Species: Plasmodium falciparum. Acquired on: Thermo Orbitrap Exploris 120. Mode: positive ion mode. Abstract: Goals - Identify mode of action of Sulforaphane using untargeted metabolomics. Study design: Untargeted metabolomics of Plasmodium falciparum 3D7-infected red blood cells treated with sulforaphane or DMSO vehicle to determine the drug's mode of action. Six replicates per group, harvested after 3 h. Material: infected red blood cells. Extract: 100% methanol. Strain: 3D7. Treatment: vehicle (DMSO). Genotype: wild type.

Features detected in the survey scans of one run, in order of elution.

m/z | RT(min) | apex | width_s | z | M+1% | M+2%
88.076 | 13.89 | 1.0e6 | 35 | - | - | -
244.202 | 13.89 | 6.2e5 | 48 | - | - | -
90.055 | 13.89 | 4.8e5 | 30 | - | - | -
456.353 | 13.89 | 4.3e5 | 75 | - | - | -
270.885 | 13.89 | 3.6e5 | 18 | - | - | -
697.522 | 13.89 | 3.4e5 | 94 | 1 | 48 | -
617.180 | 13.89 | 3.4e5 | 32 | - | - | -
115.123 | 13.89 | 2.6e5 | 23 | - | - | -
713.393 | 13.90 | 4.4e5 | 4 | - | - | -
227.170 | 13.90 | 3.0e5 | 36 | - | - | -
383.218 | 13.90 | 2.2e5 | 45 | - | - | -
453.323 | 13.92 | 6.8e5 | 57 | - | - | -
713.642 | 13.92 | 6.5e5 | 8 | - | - | -
204.913 | 13.92 | 5.6e5 | 18 | - | - | -
779.610 | 13.92 | 4.9e5 | 13 | - | - | -
164.920 | 13.92 | 4.2e5 | 13 | - | - | -
245.186 | 13.92 | 3.6e5 | 46 | - | - | -
227.168 | 13.92 | 3.5e5 | 39 | - | - | -
306.852 | 13.92 | 3.0e5 | 6 | - | - | -
206.653 | 13.93 | 8.0e5 | 9 | 2 | 19 | -
714.643 | 13.93 | 7.2e5 | 18 | - | - | -
262.888 | 13.93 | 3.6e5 | 9 | - | - | -
696.538 | 13.95 | 1.4e6 | 52 | - | - | -
725.573 | 13.95 | 8.0e5 | 26 | 1 | 20 | -
340.246 | 13.95 | 7.2e5 | 23 | - | - | -
142.938 | 13.95 | 4.9e5 | 11 | - | - | -
413.790 | 13.95 | 4.2e5 | 41 | 2 | 34 | -
475.873 | 13.95 | 2.6e5 | 27 | 2 | 67 | -
857.369 | 13.95 | 2.5e5 | 11 | - | - | -
419.295 | 13.95 | 2.4e5 | 25 | - | - | -
446.323 | 13.95 | 2.3e5 | 41 | - | - | -
778.336 | 13.95 | 2.3e5 | 19 | - | - | -
658.515 | 13.96 | 3.7e5 | 6 | - | - | -
713.475 | 13.96 | 3.3e5 | 28 | - | - | -
355.223 | 13.96 | 2.7e5 | 45 | - | - | -
89.071 | 13.98 | 1.7e6 | 4 | - | - | -
156.077 | 13.98 | 1.1e6 | 32 | - | - | -
714.727 | 13.98 | 8.1e5 | 7 | - | - | -
779.336 | 13.98 | 3.8e5 | 7 | - | - | -
175.119 | 13.98 | 2.2e5 | 24 | - | - | -
471.374 | 13.99 | 1.3e6 | 116 | 1 | 19 | -
471.354 | 13.99 | 1.0e6 | 109 | 1 | 27 | -
714.560 | 13.99 | 1.0e6 | 9 | - | - | -
418.291 | 13.99 | 9.1e5 | 28 | - | - | -
616.177 | 13.99 | 7.5e5 | 41 | - | - | -
349.767 | 13.99 | 6.9e5 | 44 | 2 | 42 | -
779.701 | 13.99 | 5.9e5 | 5 | - | - | -
697.542 | 13.99 | 5.7e5 | 47 | 1 | 29 | -
713.559 | 13.99 | 4.8e5 | 18 | - | - | -
857.469 | 13.99 | 3.8e5 | 7 | - | - | -
715.060 | 13.99 | 3.3e5 | 9 | - | - | -
229.182 | 13.99 | 3.3e5 | 52 | - | - | -
337.172 | 13.99 | 3.1e5 | 18 | - | - | -
779.518 | 14.01 | 6.1e5 | 10 | - | - | -
599.402 | 14.03 | 1.6e6 | 50 | - | - | -
714.810 | 14.03 | 7.8e5 | 6 | - | - | -
272.233 | 14.03 | 6.5e5 | 47 | - | - | -
340.747 | 14.03 | 3.7e5 | 27 | - | - | -
433.310 | 14.03 | 3.2e5 | 26 | - | - | -
285.241 | 14.04 | 2.3e6 | 101 | 2 | 33 | -
614.421 | 14.04 | 6.6e5 | 52 | - | - | -
389.255 | 14.04 | 5.0e5 | 139 | - | - | -
122.081 | 14.04 | 4.1e5 | 24 | - | - | -
526.373 | 14.04 | 3.2e5 | 19 | 2 | 54 | -
857.571 | 14.04 | 3.1e5 | 11 | - | - | -
713.808 | 14.04 | 3.0e5 | 8 | - | - | -
469.339 | 14.04 | 2.6e5 | 36 | - | - | -
89.071 | 14.06 | 1.7e6 | 19 | - | - | -
349.265 | 14.06 | 1.7e6 | 43 | - | - | -
184.073 | 14.06 | 1.3e6 | 55 | - | - | -
413.289 | 14.06 | 8.8e5 | 41 | - | - | -
372.249 | 14.06 | 5.8e5 | 52 | 1 | 23 | -
714.977 | 14.06 | 5.6e5 | 11 | - | - | -
327.682 | 14.06 | 3.2e5 | 25 | - | - | -
252.049 | 14.06 | 2.9e5 | 18 | - | - | -
243.170 | 14.06 | 2.6e5 | 46 | - | - | -
166.050 | 14.06 | 2.4e5 | 15 | - | - | -
779.792 | 14.07 | 6.3e5 | 6 | - | - | -
779.428 | 14.07 | 5.3e5 | 18 | - | - | -
375.239 | 14.07 | 2.4e5 | 43 | - | - | -
432.307 | 14.09 | 1.2e6 | 40 | - | - | -
371.265 | 14.09 | 4.2e5 | 58 | - | - | -
412.797 | 14.09 | 3.0e5 | 28 | - | - | -
483.313 | 14.09 | 2.5e5 | 6 | - | - | -
713.307 | 14.09 | 2.5e5 | 8 | - | - | -
259.165 | 14.09 | 2.3e5 | 53 | - | - | -
724.570 | 14.10 | 1.4e6 | 27 | - | - | -
75.613 | 14.10 | 9.8e5 | 95 | - | - | -
462.349 | 14.10 | 8.3e5 | 50 | - | - | -
600.405 | 14.10 | 5.4e5 | 46 | - | - | -
91.095 | 14.10 | 3.5e5 | 52 | - | - | -
144.927 | 14.10 | 3.3e5 | 13 | - | - | -
348.773 | 14.10 | 3.0e5 | 27 | - | - | -
421.174 | 14.10 | 2.3e5 | 44 | - | - | -
714.894 | 14.12 | 6.8e5 | 17 | - | - | -
627.433 | 14.12 | 4.1e5 | 56 | - | - | -
453.316 | 14.12 | 3.1e5 | 27 | - | - | -
78.956 | 14.13 | 2.7e5 | 14 | - | - | -
778.245 | 14.15 | 3.8e5 | 9 | - | - | -
276.728 | 14.15 | 3.3e5 | 10 | - | - | -
180.105 | 14.15 | 2.6e5 | 39 | - | - | -
340.246 | 14.16 | 7.9e5 | 24 | 2 | 48 | -
308.091 | 14.16 | 5.8e5 | 38 | - | - | -
679.473 | 14.16 | 3.7e5 | 65 | 1 | 35 | -
282.840 | 14.16 | 2.9e5 | 9 | - | - | -
453.376 | 14.16 | 2.3e5 | 50 | - | - | -
679.463 | 14.16 | 2.2e5 | 45 | - | - | -
176.875 | 14.18 | 1.5e6 | 5 | - | - | -
160.901 | 14.18 | 6.2e5 | 11 | - | - | -
216.868 | 14.18 | 2.8e5 | 12 | - | - | -
84.911 | 14.18 | 2.2e5 | 18 | - | - | -
265.886 | 14.21 | 2.5e5 | 40 | - | - | -
74.096 | 14.22 | 1.9e6 | 46 | - | - | -
453.360 | 14.22 | 7.1e5 | 55 | - | - | -
178.144 | 14.22 | 5.2e5 | 260 | - | - | -
298.813 | 14.22 | 4.7e5 | 12 | - | - | -
227.181 | 14.22 | 3.2e5 | 43 | - | - | -
340.775 | 14.22 | 2.9e5 | 10 | - | - | -
356.255 | 14.22 | 2.8e5 | 11 | - | - | -
598.418 | 14.22 | 2.4e5 | 63 | - | - | -
225.132 | 14.24 | 3.6e5 | 112 | - | - | -
342.265 | 14.24 | 2.3e5 | 56 | - | - | -
106.086 | 14.27 | 9.4e5 | 115 | - | - | -
129.102 | 14.29 | 3.2e5 | 55 | - | - | -
699.256 | 14.29 | 2.3e5 | 141 | - | - | -
194.118 | 14.33 | 6.2e5 | 143 | - | - | -
340.247 | 14.33 | 6.0e5 | 18 | 2 | 47 | -
368.243 | 14.33 | 2.3e5 | 20 | 2 | 37 | -
359.739 | 14.35 | 1.7e6 | 36 | - | - | -
340.249 | 14.35 | 5.2e5 | 7 | 2 | 54 | -
679.481 | 14.35 | 2.6e5 | 5 | - | - | -
360.241 | 14.35 | 2.4e5 | 34 | - | - | -
854.093 | 14.35 | 2.3e5 | 13 | - | - | -
432.267 | 14.36 | 2.2e5 | 15 | - | - | -
79.831 | 14.38 | 2.6e5 | 10 | - | - | -
472.321 | 14.39 | 1.1e6 | 34 | - | - | -
651.373 | 14.39 | 3.5e5 | 29 | - | - | -
679.550 | 14.39 | 2.9e5 | 58 | - | - | -
637.357 | 14.41 | 3.5e5 | 42 | - | - | -
360.236 | 14.41 | 2.8e5 | 13 | - | - | -
876.569 | 14.41 | 2.4e5 | 27 | - | - | -
878.568 | 14.41 | 2.2e5 | 28 | - | - | -
96.928 | 14.42 | 9.5e5 | 9 | - | - | -
491.801 | 14.42 | 5.4e5 | 32 | - | - | -
638.701 | 14.42 | 5.2e5 | 33 | - | - | -
476.744 | 14.42 | 4.5e5 | 35 | - | - | -
576.700 | 14.42 | 3.3e5 | 29 | - | - | -
360.739 | 14.42 | 2.3e5 | 19 | - | - | -
426.209 | 14.44 | 6.5e5 | 27 | - | - | -
472.823 | 14.45 | 6.2e5 | 31 | 2 | 35 | -
276.832 | 14.45 | 2.2e5 | 30 | - | - | -
411.189 | 14.47 | 1.6e6 | 39 | - | - | -
439.221 | 14.47 | 4.8e5 | 28 | - | - | -
640.699 | 14.47 | 2.5e5 | 34 | - | - | -
79.831 | 14.48 | 3.0e5 | 21 | - | - | -
227.183 | 14.48 | 2.3e5 | 27 | - | - | -
79.719 | 14.50 | 8.2e5 | 31 | - | - | -
232.842 | 14.50 | 6.7e5 | 28 | - | - | -
376.788 | 14.50 | 4.7e5 | 30 | - | - | -
414.744 | 14.50 | 4.1e5 | 32 | - | - | -
372.752 | 14.50 | 2.6e5 | 32 | - | - | -
314.788 | 14.51 | 1.6e6 | 33 | - | - | -
678.655 | 14.51 | 3.0e5 | 28 | - | - | -
214.647 | 14.53 | 4.8e5 | 12 | 2 | 25 | -
370.754 | 14.53 | 4.8e5 | 33 | - | - | -
234.840 | 14.53 | 2.4e5 | 24 | - | - | -
72.081 | 14.55 | 1.1e6 | 99 | - | - | -
267.129 | 14.55 | 3.2e5 | 27 | - | - | -
416.742 | 14.55 | 2.7e5 | 31 | - | - | -
96.928 | 14.56 | 1.3e6 | 14 | - | - | -
316.786 | 14.56 | 5.3e5 | 33 | - | - | -
427.203 | 14.56 | 2.5e5 | 19 | - | - | -
778.611 | 14.56 | 2.2e5 | 22 | - | - | -
676.657 | 14.58 | 3.9e5 | 30 | 1 | 23 | -
514.700 | 14.58 | 2.4e5 | 29 | - | - | -
412.193 | 14.59 | 3.5e5 | 36 | - | - | -
205.155 | 14.61 | 3.3e5 | 20 | - | - | -
776.613 | 14.61 | 3.3e5 | 30 | - | - | -
198.923 | 14.65 | 2.2e5 | 38 | - | - | -
243.158 | 14.67 | 3.3e5 | 11 | - | - | -
481.327 | 14.67 | 2.3e5 | 8 | - | - | -
243.981 | 14.68 | 4.9e5 | 39 | - | - | -
232.040 | 14.68 | 2.4e5 | 25 | - | - | -
185.128 | 14.71 | 1.5e6 | 11 | 2 | 19 | -
340.273 | 14.71 | 4.4e5 | 31 | 2 | 40 | -
89.071 | 14.77 | 2.0e6 | 17 | - | - | -
340.246 | 14.77 | 4.5e5 | 21 | 2 | 44 | -
180.105 | 14.77 | 3.8e5 | 10 | - | - | -
227.183 | 14.80 | 2.6e5 | 12 | - | - | -
72.081 | 14.85 | 1.4e6 | 27 | - | - | -
180.105 | 14.85 | 4.7e5 | 4 | - | - | -
209.165 | 14.85 | 3.5e5 | 16 | - | - | -
167.089 | 14.85 | 3.2e5 | 39 | - | - | -
75.502 | 14.88 | 1.7e6 | 37 | - | - | -
298.814 | 14.88 | 3.2e5 | 15 | - | - | -
160.901 | 14.88 | 3.1e5 | 13 | - | - | -
118.123 | 14.90 | 1.1e6 | 33 | - | - | -
113.107 | 14.91 | 7.9e5 | 177 | - | - | -
725.573 | 14.91 | 6.9e5 | 43 | - | - | -
227.169 | 14.91 | 2.6e5 | 30 | - | - | -
